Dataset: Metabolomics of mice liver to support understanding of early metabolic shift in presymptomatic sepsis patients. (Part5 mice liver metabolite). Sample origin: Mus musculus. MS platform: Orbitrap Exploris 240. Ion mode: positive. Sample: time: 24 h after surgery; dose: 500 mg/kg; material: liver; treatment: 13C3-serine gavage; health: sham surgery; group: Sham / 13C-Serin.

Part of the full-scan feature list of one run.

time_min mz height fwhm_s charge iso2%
8.98 221.154 9.6e4 5 - -
8.98 548.452 9.0e4 5 - -
8.99 332.331 3.1e5 3 - -
8.99 698.263 2.5e5 12 - -
8.99 683.293 1.8e5 11 - -
8.99 120.102 1.2e5 12 - -
8.99 153.091 1.1e5 12 - -
9.00 381.297 3.2e5 13 - -
9.00 277.237 3.1e5 3 - -
9.00 217.143 2.8e5 5 - -
9.00 267.925 1.5e5 13 - -
9.00 251.070 1.5e5 13 - -
9.00 280.105 1.2e5 12 - -
9.00 165.091 1.0e5 3 - -
9.01 399.235 6.5e5 4 1 -
9.01 359.243 3.1e5 4 - -
9.01 248.900 9.2e4 11 - -
9.03 253.216 1.6e5 15 - -
9.03 447.346 1.5e5 12 - -
9.04 285.242 8.5e5 5 1 -
9.04 293.209 2.1e5 4 - -
9.04 217.106 1.4e5 18 - -
9.04 253.143 1.2e5 5 - -
9.04 288.922 1.0e5 4 - -
9.05 223.118 1.6e5 68 - -
9.05 179.064 1.6e5 71 - -
9.06 275.222 7.3e5 4 - -
9.06 292.285 7.1e5 4 - -
9.06 275.258 6.4e5 4 - -
9.06 355.215 3.2e5 3 - -
9.06 90.091 1.4e5 20 - -
9.06 283.175 1.3e5 15 - -
9.07 233.190 1.1e6 3 - -
9.07 316.321 2.2e5 3 - -
9.07 659.482 2.1e5 20 - -
9.07 183.174 2.0e5 4 - -
9.08 719.492 6.9e5 3 - -
9.08 392.281 6.4e5 5 - -
9.08 397.236 6.2e5 6 - -
9.08 375.255 3.3e5 4 - -
9.08 406.297 3.0e5 4 - -
9.08 415.248 2.8e5 5 - -
9.08 411.253 2.0e5 5 - -
9.08 128.071 1.2e5 20 - -
9.08 227.164 1.2e5 16 - -
9.09 834.393 7.3e5 3 - -
9.09 357.244 4.9e5 5 - -
9.09 131.070 2.1e5 5 - -
9.09 119.959 1.8e5 50 - -
9.09 123.092 1.4e5 22 - -
9.09 388.254 1.2e5 23 - -
9.10 344.228 1.5e5 4 - -
9.10 213.148 1.2e5 5 - -
9.10 158.154 1.1e5 18 - -
9.11 321.166 6.3e5 4 - -
9.11 791.033 2.2e5 5 - -
9.11 659.983 1.6e5 16 - -
9.12 709.536 3.0e5 9 - -
9.12 297.082 2.9e5 4 - -
9.12 592.128 2.4e5 3 - -
9.14 421.323 3.7e5 3 - -
9.14 363.320 3.5e5 4 - -
9.14 758.568 1.6e5 4 - -
9.15 698.263 2.3e5 9 - -
9.15 710.636 2.3e5 3 - -
9.15 163.112 1.8e5 9 - -
9.15 173.078 1.7e5 7 - -
9.15 784.092 1.3e5 7 - -
9.17 423.242 5.8e5 4 - -
9.17 834.450 5.3e5 3 - -
9.17 747.879 4.2e5 9 - -
9.17 945.509 2.0e5 7 - -
9.17 790.316 1.8e5 5 - -
9.17 837.268 1.7e5 8 - -
9.17 251.070 1.3e5 7 - -
9.17 85.101 1.2e5 5 - -
9.17 675.701 1.2e5 4 - -
9.18 834.333 9.3e5 8 - -
9.18 459.179 8.0e5 4 - -
9.18 247.227 7.5e5 7 1 -
9.18 834.157 6.0e5 12 - -
9.18 886.415 4.0e5 14 - -
9.18 467.205 3.5e5 4 - -
9.18 255.232 3.4e5 11 - -
9.18 886.603 2.5e5 7 - -
9.18 750.558 2.0e5 3 - -
9.18 945.440 1.8e5 4 - -
9.18 616.463 1.8e5 3 - -
9.18 116.107 1.7e5 24 - -
9.18 705.734 1.6e5 5 - -
9.19 416.268 1.1e6 3 - -
9.19 746.510 9.4e5 16 - -
9.19 319.284 9.3e5 3 - -
9.19 787.982 8.9e5 12 - -
9.19 712.031 2.6e5 4 - -
9.19 784.037 2.4e5 5 - -
9.19 748.983 2.1e5 5 - -
9.19 475.449 2.1e5 7 - -
9.19 572.437 1.7e5 7 - -
9.20 746.615 8.1e5 16 - -
9.20 746.563 7.7e5 9 - -
9.20 747.718 6.8e5 8 - -
9.20 308.280 6.0e5 9 - -
9.20 709.135 5.4e5 9 - -
9.20 709.486 4.8e5 9 - -
9.20 749.506 4.2e5 8 - -
9.20 326.378 4.1e5 3 - -
9.20 835.569 4.0e5 15 - -
9.20 675.653 3.7e5 13 - -
9.20 789.092 3.5e5 13 - -
9.20 945.242 3.1e5 7 - -
9.20 387.274 2.3e5 4 - -
9.20 528.411 2.3e5 4 - -
9.20 422.312 2.0e5 3 - -
9.20 685.436 2.0e5 10 - -
9.20 213.185 1.9e5 3 - -
9.20 447.346 1.8e5 8 - -
9.20 788.925 1.7e5 5 3 -
9.20 172.153 1.6e5 24 - -
9.20 361.327 1.4e5 5 - -
9.21 746.668 1.0e6 10 - -
9.21 746.404 6.9e5 10 - -
9.21 746.773 6.8e5 8 - -
9.21 352.306 5.9e5 6 - -
9.21 427.267 5.4e5 5 - -
9.21 335.279 5.4e5 6 - -
9.21 709.185 5.1e5 16 - -
9.21 788.317 4.1e5 7 - -
9.21 709.435 3.8e5 12 - -
9.21 835.334 3.8e5 4 - -
9.21 396.332 3.4e5 9 - -
9.21 834.040 3.1e5 13 - -
9.21 746.877 3.0e5 16 - -
9.21 484.385 2.9e5 5 - -
9.21 440.358 2.8e5 7 - -
9.21 792.365 2.7e5 7 - -
9.21 683.294 2.0e5 7 - -
9.21 83.060 1.4e5 6 - -
9.21 196.170 1.4e5 8 - -
9.21 313.235 1.2e5 6 - -
9.22 709.286 8.6e5 10 1 -
9.22 783.924 3.2e5 3 - -
9.22 676.747 2.3e5 5 - -
9.22 169.086 1.3e5 23 - -
9.23 709.335 8.9e5 6 - -
9.23 746.353 6.1e5 4 - -
9.23 675.510 5.5e5 4 - -
9.23 945.374 4.8e5 5 - -
9.23 886.539 3.8e5 9 1 -
9.23 886.290 3.7e5 12 - -
9.23 790.975 3.1e5 7 - -
9.23 830.098 2.6e5 6 - -
9.23 787.704 2.6e5 8 - -
9.24 788.094 1.2e6 7 - -
9.24 746.457 1.0e6 5 - -
9.24 746.720 1.0e6 3 - -
9.24 788.205 5.7e5 11 - -
9.24 787.760 4.4e5 8 2 -
9.24 675.606 4.1e5 13 - -
9.24 711.881 3.7e5 3 - -
9.24 300.290 1.8e5 3 - -
9.26 834.216 8.7e5 7 - -
9.26 834.274 7.0e5 10 - -
9.26 886.227 6.2e5 5 - -
9.26 945.311 6.1e5 5 - -
9.26 789.149 5.3e5 4 - -
9.26 323.200 4.5e5 3 - -
9.26 945.443 4.3e5 4 - -
9.26 95.085 4.1e5 5 - -
9.26 318.244 4.1e5 4 - -
9.26 415.210 3.9e5 5 - -
9.26 746.931 3.6e5 6 - -
9.26 789.371 3.5e5 8 - -
9.26 710.383 3.4e5 7 - -
9.26 788.982 2.9e5 9 3 -
9.26 790.203 2.9e5 7 - -
9.26 372.347 2.7e5 3 - -
9.26 503.205 2.6e5 3 - -
9.26 792.033 2.5e5 8 - -
9.26 784.147 2.1e5 5 - -
9.26 709.634 2.1e5 5 - -
9.26 830.214 1.9e5 9 - -
9.27 292.248 1.2e6 4 - -
9.27 487.231 1.1e6 5 1 -
9.27 363.311 7.8e5 3 - -
9.27 886.352 5.7e5 4 - -
9.27 834.508 5.2e5 6 1 -
9.27 710.335 4.8e5 5 - -
9.27 886.478 4.8e5 7 - -
9.27 746.825 4.4e5 10 - -
9.27 747.822 4.3e5 4 - -
9.27 747.614 4.0e5 17 - -
9.27 201.185 3.7e5 3 - -
9.27 301.218 3.6e5 3 - -
9.27 886.163 3.4e5 10 - -
9.27 306.264 3.3e5 3 - -
9.27 886.104 3.3e5 7 - -
9.27 709.085 3.0e5 7 2 -
9.27 945.645 2.9e5 8 - -
9.27 837.446 2.8e5 7 - -
9.27 637.468 2.6e5 19 2 -
9.27 743.035 1.7e5 4 - -
9.28 465.249 1.1e6 4 - -
9.28 709.235 7.8e5 5 - -
9.28 385.293 4.3e5 3 - -
9.28 310.238 4.2e5 3 - -
9.28 109.101 4.1e5 5 - -
9.28 394.353 2.1e5 3 - -
9.29 268.227 1.0e6 3 - -
9.29 787.871 9.8e5 9 - -
9.29 191.179 9.2e5 4 - -
9.29 787.816 8.5e5 9 3 -
9.29 709.385 5.9e5 10 - -
9.29 233.190 3.3e5 4 - -
9.29 835.743 3.3e5 10 - -
9.29 789.202 3.1e5 7 - -
9.29 788.318 2.2e5 6 - -
9.29 711.480 1.9e5 7 - -
9.30 788.038 7.2e5 12 - -
9.30 945.576 4.2e5 4 - -
9.30 834.569 3.6e5 10 - -
9.30 745.666 2.5e5 8 - -
9.30 749.455 2.3e5 6 - -
9.30 742.929 2.0e5 9 - -
9.31 834.392 6.5e5 12 - -
9.31 373.306 5.9e5 3 - -
9.32 88.112 1.3e5 6 - -
9.33 214.217 1.5e5 3 - -
9.33 91.054 1.3e5 5 - -
9.34 429.319 6.9e5 4 1 -
9.34 387.274 5.7e5 9 - -
9.34 531.257 5.5e5 3 - -
9.34 407.337 1.9e5 3 - -
9.35 789.369 2.6e5 4 - -
9.35 709.085 2.6e5 6 - -
9.35 213.148 1.2e5 5 - -
9.38 247.227 4.8e5 6 - -
9.38 741.611 2.3e5 7 - -
9.38 407.294 2.2e5 12 - -
9.38 542.324 1.9e5 3 - -
9.38 129.053 1.4e5 5 - -
9.38 168.920 1.0e5 7 - -
9.39 390.358 9.7e5 10 - -
9.39 183.078 1.3e5 7 - -
9.39 235.169 1.2e5 12 - -
9.40 253.216 2.3e5 6 - -
9.40 85.101 1.4e5 5 - -
9.40 97.101 1.3e5 9 - -
9.40 355.285 1.0e5 5 - -
9.41 739.606 1.1e6 8 1 -
9.41 485.811 5.1e5 3 - -
9.41 267.268 4.5e5 11 - -
9.41 503.822 2.6e5 5 - -
9.41 473.345 2.5e5 3 - -
9.41 443.241 1.4e5 5 - -
9.42 405.285 8.1e5 4 1 -
9.42 271.190 4.3e5 4 - -
9.42 741.458 2.1e5 5 2 -
9.42 575.284 1.6e5 3 - -
9.42 385.312 1.4e5 6 - -
9.42 421.309 1.3e5 10 - -
9.43 402.339 4.5e5 11 1 -
9.43 746.563 3.8e5 3 - -
9.43 344.226 3.3e5 10 - -
9.43 293.173 2.6e5 3 - -
9.43 413.251 2.3e5 3 - -
9.43 623.453 1.6e5 10 - -
9.43 401.342 1.4e5 7 - -
9.43 349.181 1.4e5 4 - -
9.43 85.065 1.0e5 5 - -
9.44 719.446 3.1e5 7 2 -
9.44 364.227 2.5e5 5 - -
9.44 416.354 2.2e5 9 - -
9.44 391.361 2.1e5 10 - -
9.44 615.957 1.8e5 19 - -
9.45 371.327 1.1e6 4 1 -
9.45 518.324 4.3e5 4 - -
9.45 393.309 2.3e5 3 - -
9.45 87.077 2.3e5 47 - -
9.45 378.348 1.7e5 8 - -
9.45 308.280 1.7e5 9 - -
9.45 227.128 1.1e5 4 - -
9.46 653.406 9.1e5 6 2 -
9.46 675.419 7.0e5 8 2 -
9.46 697.432 4.9e5 5 2 -
9.46 209.190 1.3e5 4 - -
9.47 615.456 2.4e5 20 - -
9.48 517.371 1.2e5 3 - -
9.48 169.122 1.1e5 5 - -
9.50 72.044 1.1e5 7 - -
9.52 258.243 9.5e5 6 1 -
9.52 660.489 1.7e5 3 - -
9.52 115.075 1.0e5 16 - -
9.53 476.307 1.1e5 15 - -
9.53 300.202 1.1e5 3 - -
9.53 409.329 1.0e5 3 - -
9.53 221.117 1.0e5 6 - -
9.54 264.253 2.9e5 3 - -
9.54 616.462 2.6e5 4 - -
9.54 572.437 2.5e5 4 - -
9.54 280.225 2.4e5 6 - -
9.54 297.242 1.5e5 23 - -
9.55 107.070 1.1e6 5 - -
9.55 425.215 1.0e6 4 1 -
9.55 329.160 8.0e5 4 1 -
9.55 528.411 3.5e5 4 - -
9.55 269.209 3.1e5 5 - -
9.55 361.222 2.4e5 3 - -
9.55 601.440 1.8e5 10 - -
9.55 158.154 1.1e5 9 - -
9.56 484.384 3.3e5 3 - -
9.56 456.291 1.7e5 9 - -
9.56 434.276 1.1e5 3 - -
9.56 199.126 1.0e5 9 - -
9.56 378.813 9.6e4 5 - -
9.57 291.253 1.1e6 5 1 -
9.57 680.425 7.6e5 4 1 -
9.57 600.468 6.5e5 4 1 -
9.57 308.279 4.9e5 5 - -
9.57 440.358 4.8e5 4 - -
9.57 396.332 4.7e5 5 - -
9.57 335.279 4.3e5 4 - -
9.57 151.112 9.0e4 10 - -
9.58 352.306 4.1e5 4 - -
9.58 494.324 2.4e5 5 - -
9.58 279.232 1.3e5 15 - -
9.58 267.195 1.0e5 7 - -
9.59 284.331 6.0e5 6 - -
9.59 408.253 1.7e5 8 - -
9.59 579.426 1.7e5 13 2 -
9.59 675.418 1.3e5 5 - -
9.59 513.321 9.5e4 6 - -
9.61 330.337 6.5e5 4 - -
9.61 724.451 5.0e5 4 1 -
9.61 936.568 4.6e5 9 1 19
9.61 644.494 2.3e5 3 - -
9.62 455.288 1.2e6 9 2 -
9.62 892.542 7.8e5 9 1 15
9.62 341.172 3.2e5 3 - -
9.62 115.039 1.6e5 3 - -
9.62 298.274 1.5e5 5 - -
9.62 280.263 1.2e5 4 - -
9.63 768.477 1.7e5 3 - -
9.64 848.516 9.7e5 9 1 18
9.64 433.274 3.7e5 9 2 -
9.64 241.216 1.8e5 6 - -
9.64 701.409 1.7e5 8 - -
9.64 452.280 1.7e5 9 - -
9.64 443.241 9.7e4 3 - -
9.64 188.128 8.7e4 5 - -
9.64 189.978 8.7e4 7 - -
9.65 422.311 1.2e6 5 1 -
9.65 320.243 1.8e5 5 - -
9.65 298.347 1.4e5 4 - -
9.66 405.285 8.8e5 4 1 -
9.66 375.290 4.3e5 4 2 -
9.66 387.274 2.1e5 5 - -
9.67 185.117 9.7e5 5 - -
9.67 397.304 3.7e5 4 2 -
9.68 231.159 7.9e5 4 - -
9.68 318.264 5.8e5 7 - -
9.68 325.178 2.4e5 7 - -
9.68 227.164 1.9e5 9 - -
9.68 139.112 1.9e5 4 - -
9.68 199.133 1.8e5 6 - -
9.68 121.101 1.5e5 9 - -
9.68 497.309 1.0e5 5 - -
9.68 277.180 9.0e4 7 - -
9.69 672.411 1.0e6 9 1 10
9.69 593.442 2.6e5 19 2 -
9.69 301.216 1.5e5 3 - -
9.69 115.038 1.3e5 5 - -
9.70 557.413 1.4e5 9 - -
9.70 215.126 8.8e4 8 - -
9.71 628.385 7.7e5 9 1 -
9.71 441.330 1.7e5 4 - -
9.71 512.795 9.5e4 9 - -
9.71 441.298 9.5e4 16 - -
9.71 89.071 8.9e4 11 - -
9.73 496.306 2.5e5 10 - -
9.73 115.039 1.4e5 4 - -
9.73 332.279 1.1e5 5 - -
9.73 535.335 9.1e4 10 - -
9.74 584.358 5.8e5 9 1 -
9.74 540.332 4.1e5 10 1 -
9.74 372.347 3.9e5 4 - -
9.74 394.329 2.8e5 4 - -
9.74 177.112 1.9e5 3 - -
9.74 97.065 9.9e4 76 - -
9.74 70.073 9.6e4 8 - -
9.74 319.267 9.6e4 5 - -
9.75 444.362 6.2e5 4 1 -
9.75 449.317 2.2e5 4 - -
9.75 694.497 1.6e5 11 - -
9.75 579.361 9.5e4 9 - -
9.76 281.912 1.0e5 36 - -
9.76 470.493 1.0e5 14 - -
9.76 359.243 8.8e4 8 - -
9.76 512.416 8.8e4 13 - -
9.78 343.296 2.5e5 9 - -
